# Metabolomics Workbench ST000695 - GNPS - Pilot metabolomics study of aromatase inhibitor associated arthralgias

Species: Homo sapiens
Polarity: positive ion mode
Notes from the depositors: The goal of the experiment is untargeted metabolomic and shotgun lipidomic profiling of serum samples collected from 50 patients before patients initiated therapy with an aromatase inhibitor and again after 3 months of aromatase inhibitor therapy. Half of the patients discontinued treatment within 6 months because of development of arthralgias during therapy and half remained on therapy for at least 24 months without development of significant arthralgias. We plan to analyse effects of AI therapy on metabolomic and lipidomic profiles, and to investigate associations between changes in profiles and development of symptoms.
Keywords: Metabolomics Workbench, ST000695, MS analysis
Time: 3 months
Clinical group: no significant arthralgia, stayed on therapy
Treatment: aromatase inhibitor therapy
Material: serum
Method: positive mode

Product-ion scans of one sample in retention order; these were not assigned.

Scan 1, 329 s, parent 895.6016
m/z	184.0731	701.5562	895.5901
Abund	0.11	1.00	0.17

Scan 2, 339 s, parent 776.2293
m/z	184.0728	185.0759	223.0614	281.0523	297.0739	299.0648	341.0212	355.0683	371.1003	429.0832	445.1206	503.1062	593.4348	593.4638	717.4396	723.5319	741.1929	776.2252
Abund	0.55	0.10	0.07	0.11	0.07	0.06	0.13	0.34	0.36	0.12	0.14	0.17	0.05	0.04	0.06	0.04	0.13	1.00

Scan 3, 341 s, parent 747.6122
m/z	184.0722	195.0388	689.5568	729.5856	745.2248
Abund	0.45	0.03	1.00	0.03	0.04

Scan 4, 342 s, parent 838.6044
m/z	184.0727	578.5134	578.5295	578.5510	753.5096	753.5358	778.4772	779.4974	780.5547	838.6147
Abund	0.14	0.05	0.03	0.02	0.04	0.02	0.04	0.03	1.00	0.48

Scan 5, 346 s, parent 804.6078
m/z	184.0733	219.1743	220.1777	221.1802	222.1831	731.4767	787.5320
Abund	0.75	0.91	1.00	0.38	0.08	0.05	0.38

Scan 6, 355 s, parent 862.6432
m/z	184.0738	264.2691	282.2799	490.4991	502.4986	520.5084	538.5182	682.5588	804.5516	844.6135
Abund	0.02	0.25	0.03	0.02	0.11	0.92	0.16	0.04	0.22	1.00

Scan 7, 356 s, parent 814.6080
m/z	184.0733	756.5520	814.6047
Abund	0.12	1.00	0.17

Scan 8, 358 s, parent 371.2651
m/z	59.0625	79.0568	104.1082	116.9635	118.9211	129.0572	162.9491	180.9560	184.0703	195.0411	222.0212	239.1441	264.2675	264.2792	268.2632	354.3675	362.2579	371.2643
Abund	0.01	0.06	0.04	0.06	0.06	0.03	0.09	0.02	0.04	0.10	0.05	0.05	0.14	0.06	0.08	0.04	0.27	1.00

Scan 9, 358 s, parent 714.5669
m/z	184.0739	542.4896	573.4803	666.4758	685.5595	703.5751	714.5594
Abund	0.34	0.23	0.17	0.36	0.05	1.00	0.32

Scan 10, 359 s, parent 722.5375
m/z	184.0705	280.2596	462.7980	502.4935	520.5107	656.4426	682.4273	682.4727	693.0126
Abund	0.06	0.19	0.15	0.52	1.00	0.12	0.25	0.12	0.82

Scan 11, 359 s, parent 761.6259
m/z	184.0728	703.5739	761.6235
Abund	0.27	1.00	0.12

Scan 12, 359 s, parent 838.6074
m/z	184.0723	780.5517	838.6036
Abund	0.11	1.00	0.16

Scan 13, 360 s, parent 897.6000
m/z	184.0723	703.5735	897.6008
Abund	0.16	1.00	0.17

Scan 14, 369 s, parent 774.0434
m/z	184.0703	184.0822	583.4649	744.5359	756.6167	774.0455
Abund	0.16	0.08	0.09	0.34	0.21	1.00

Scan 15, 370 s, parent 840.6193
m/z	184.0734	782.5686	840.6179
Abund	0.12	1.00	0.21

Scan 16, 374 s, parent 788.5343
m/z	184.0736	185.0781	478.3285	549.4892	550.3322	603.5116	603.5393	623.4887	647.5022	660.4128	728.5714	729.4946	729.5934	730.5399	730.5919	770.4903	785.4459	786.0549
Abund	0.78	0.06	0.10	0.03	0.08	0.04	0.03	0.03	0.29	0.07	0.08	0.04	0.05	0.18	1.00	0.07	0.03	0.04

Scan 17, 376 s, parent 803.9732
m/z	184.0739	185.0764	745.5507	782.5688	783.5701	784.5761
Abund	0.63	0.06	0.05	0.94	1.00	0.17

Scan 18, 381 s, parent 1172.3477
m/z	184.0724	721.4587	722.4882	745.4824	755.5396	758.5701	759.5880	767.5680	770.5767	780.5490	781.5615	782.5726	783.5689	804.5448	805.5594	806.5705	828.5416	1172.3390
Abund	0.10	0.06	0.04	0.09	0.03	0.51	0.03	0.03	0.07	0.51	0.10	0.67	0.07	1.00	0.06	0.06	0.11	0.66

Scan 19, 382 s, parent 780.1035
m/z	184.0732	185.0757	758.5679	759.5715	760.5719
Abund	0.47	0.05	0.70	1.00	0.47

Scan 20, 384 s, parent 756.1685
m/z	86.1000	125.0011	184.0733	184.0996	185.0665	734.5646
Abund	0.02	0.05	1.00	0.02	0.03	0.03

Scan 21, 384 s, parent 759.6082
m/z	86.0980	125.0003	184.0728	184.8498	184.9619	185.0756	496.3395	497.3429	576.5032	757.1352
Abund	0.04	0.09	1.00	0.02	0.06	0.36	0.03	0.04	0.03	0.17

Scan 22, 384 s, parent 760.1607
m/z	86.0979	125.0000	184.0730	185.0763	757.1345
Abund	0.03	0.05	1.00	0.26	0.03

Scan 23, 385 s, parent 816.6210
m/z	184.0732	758.5682	816.6182
Abund	0.14	1.00	0.16

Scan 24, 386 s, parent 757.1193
m/z	86.0994	125.0026	184.0726	185.0766	571.4640	732.5430	754.1711	754.5245	754.5579
Abund	0.03	0.02	1.00	0.08	0.02	0.07	0.05	0.03	0.03

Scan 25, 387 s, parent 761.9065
m/z	125.0000	184.0733	185.0762	186.0775	187.0802	759.1323
Abund	0.02	1.00	0.41	0.31	0.04	0.05

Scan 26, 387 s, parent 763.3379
m/z	86.0972	125.0014	127.0003	184.0732	185.0758	186.0758	187.0810	188.0775	188.0927	758.5631	758.5853	759.5963	761.1315	761.5508	761.5760	761.5981
Abund	0.06	0.05	0.03	1.00	0.53	0.62	0.20	0.06	0.05	0.05	0.04	0.04	0.05	0.03	0.20	0.02

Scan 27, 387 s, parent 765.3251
m/z	184.0743	579.5399	580.5370	623.5002	624.5056	754.5721	758.5630
Abund	0.06	0.05	0.08	0.27	1.00	0.06	0.04

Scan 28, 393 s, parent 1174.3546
m/z	184.0737	746.5747	747.5693	758.5688	759.5698	780.5471	781.5615	782.5687	783.5757	784.5845	785.5856	806.5643	807.5711	808.5842	809.5854	830.5657	832.5851	1174.3489
Abund	0.15	0.13	0.06	1.00	0.23	0.24	0.13	0.56	0.07	0.65	0.10	0.46	0.05	0.45	0.12	0.07	0.12	0.40

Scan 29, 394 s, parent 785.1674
m/z	86.0976	124.9998	184.0727	185.0757	782.0617
Abund	0.02	0.05	1.00	0.03	0.03

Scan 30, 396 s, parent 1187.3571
m/z	184.0722	758.5662	759.5687	772.5826	780.5524	781.5495	782.5688	784.5842	785.5838	797.5845	806.5650	807.5660	808.5814	809.5873	830.5704	831.5665	832.5798	1187.3572
Abund	0.15	0.35	0.13	0.08	0.07	0.05	0.21	1.00	0.20	0.06	0.51	0.08	0.57	0.11	0.05	0.06	0.11	0.35

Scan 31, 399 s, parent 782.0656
m/z	184.0731	185.0758	576.5070	598.4818	722.4821	758.5699	759.5713	760.5738	761.5794	762.5765
Abund	1.00	0.05	0.02	0.05	0.07	0.12	0.30	0.33	0.19	0.04

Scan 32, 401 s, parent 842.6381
m/z	184.0735	784.5838	842.6365
Abund	0.10	1.00	0.15

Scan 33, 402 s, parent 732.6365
m/z	125.0000	184.0730	185.0761	714.5956	730.2581
Abund	0.02	1.00	0.23	0.05	0.03

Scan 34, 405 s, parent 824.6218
m/z	184.0736	766.5738
Abund	0.16	1.00

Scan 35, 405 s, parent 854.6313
m/z	184.0733	796.5826	854.6354
Abund	0.12	1.00	0.48

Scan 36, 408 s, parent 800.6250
m/z	184.0728	742.5717	772.5877	773.5818
Abund	0.21	1.00	0.04	0.02

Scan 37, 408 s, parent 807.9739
m/z	124.9992	184.0728	185.0769	602.5211	623.4982	624.5024	747.4877	748.4907	760.5736	782.5574	784.5979	785.5789	786.5813	787.5852
Abund	0.03	1.00	0.07	0.03	0.03	0.15	0.03	0.20	0.03	0.03	0.02	0.09	0.08	0.03

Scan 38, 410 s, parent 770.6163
m/z	184.0734	185.0762	186.0778	629.5420	760.5809	761.5873	762.5879	763.5930
Abund	1.00	0.23	0.08	0.03	0.26	0.51	0.43	0.14

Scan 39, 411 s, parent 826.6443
m/z	184.0730	768.5862	826.6319
Abund	0.14	1.00	0.26

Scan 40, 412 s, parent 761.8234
m/z	86.0982	125.0004	184.0733	184.9625	185.0760	496.3388	497.3421	578.5224	759.1458
Abund	0.04	0.09	1.00	0.06	0.39	0.03	0.04	0.02	0.19

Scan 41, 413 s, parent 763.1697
m/z	125.0001	184.0737	185.0766	186.0777	760.1404
Abund	0.03	1.00	0.27	0.10	0.02

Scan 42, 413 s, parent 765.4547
m/z	146.9822	184.0744	185.0751	186.0778	187.0791	580.5315	582.4955	624.5168	624.5501	706.4938	734.5483	734.5815	758.6307	760.5937	761.5936	762.5809	763.5950
Abund	0.05	1.00	0.63	0.69	0.27	0.48	0.10	0.19	0.05	0.37	0.05	0.08	0.06	0.22	0.25	0.19	0.06

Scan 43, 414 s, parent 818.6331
m/z	184.0735	760.5834
Abund	0.23	1.00

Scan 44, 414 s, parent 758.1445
m/z	124.9999	184.0733	739.6144
Abund	0.02	1.00	0.02

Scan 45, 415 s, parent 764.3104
m/z	125.0009	184.0728	185.0757	186.0779	187.0811	386.2740	579.5127	579.5417	623.5317	705.4833	744.5676	744.5877	745.5999	750.5511	760.5804	761.1704	761.5908
Abund	0.04	1.00	0.42	0.32	0.06	0.02	0.02	0.04	0.03	0.05	0.03	0.02	0.03	0.03	0.07	0.04	0.09

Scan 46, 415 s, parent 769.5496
m/z	184.0737	185.0765	628.5356	760.5848	761.5884
Abund	0.74	0.09	0.05	1.00	0.66

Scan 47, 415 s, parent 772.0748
m/z	124.9997	184.0733	185.0763	504.3480	577.5182	599.4960	600.5062	723.4919	724.4976	760.5820	761.5857	762.5850	763.5906	772.0732
Abund	0.03	1.00	0.12	0.02	0.03	0.06	0.03	0.07	0.05	0.54	0.39	0.02	0.02	0.12

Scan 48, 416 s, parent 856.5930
m/z	184.0734	651.5320	673.5142	797.5051	798.5997
Abund	0.09	0.06	0.81	1.00	0.47

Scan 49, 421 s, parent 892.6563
m/z	184.0734	524.3709	810.5999	834.5942
Abund	0.13	0.02	0.12	1.00

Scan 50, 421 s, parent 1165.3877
m/z	184.0738	734.5708	757.5919	758.5672	760.5808	761.5833	782.5452	782.5779	783.5679	784.5903	786.5968	787.5840	787.6096	788.5809	808.5809	809.5779	810.5933	1165.3730
Abund	0.16	0.09	0.08	0.24	1.00	0.15	0.08	0.04	0.11	0.11	0.69	0.04	0.09	0.04	0.05	0.07	0.60	0.10

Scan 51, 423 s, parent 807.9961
m/z	184.0734	185.0764	786.5997	787.6033	788.6013
Abund	0.49	0.04	0.95	1.00	0.20

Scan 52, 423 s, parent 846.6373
m/z	184.0735	185.0764	787.6038	788.6058	846.6422
Abund	0.14	0.03	0.16	1.00	0.55

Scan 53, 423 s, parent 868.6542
m/z	184.0731	810.5997	868.6514
Abund	0.10	1.00	0.18

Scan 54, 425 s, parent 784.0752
m/z	124.9995	184.0730	185.0756	760.5803	761.5846	762.5879	763.5922	765.6227
Abund	0.02	1.00	0.03	0.02	0.05	0.06	0.03	0.03

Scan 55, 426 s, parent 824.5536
m/z	162.9548	184.0727	641.4933	765.4785	766.5763	786.6030	810.6106	811.5966	820.6228	824.5567
Abund	0.01	0.11	0.01	0.16	0.01	0.01	0.01	0.01	0.01	1.00

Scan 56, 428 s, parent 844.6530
m/z	184.0734	786.5987	844.6485
Abund	0.11	1.00	0.16

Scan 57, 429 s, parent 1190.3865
m/z	184.0731	625.5161	749.5041	760.5775	770.5964	771.6124	772.6401	774.5981	786.5974	787.6030	788.6140	808.5804	809.5819	810.5981	811.5925	812.6076	1190.3829
Abund	0.08	0.03	0.05	0.04	0.02	0.03	0.02	0.13	1.00	0.13	0.04	0.74	0.06	0.08	0.04	0.03	0.45

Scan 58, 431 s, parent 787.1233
m/z	86.0977	124.9998	184.0727	784.0731
Abund	0.03	0.05	1.00	0.04

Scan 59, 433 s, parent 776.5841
m/z	184.0737	185.0762	294.3154	307.2994	385.2743	387.2875	392.2924	508.2830	635.5385	718.5729	758.5449
Abund	0.15	0.04	0.03	0.03	1.00	0.02	0.45	0.06	0.29	0.04	0.03

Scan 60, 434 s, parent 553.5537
m/z	252.2684	253.2715	264.2691	265.2726	282.2789	283.2829	505.5159	517.5177	535.5283
Abund	0.05	0.04	0.56	0.58	0.07	0.08	0.04	0.15	1.00
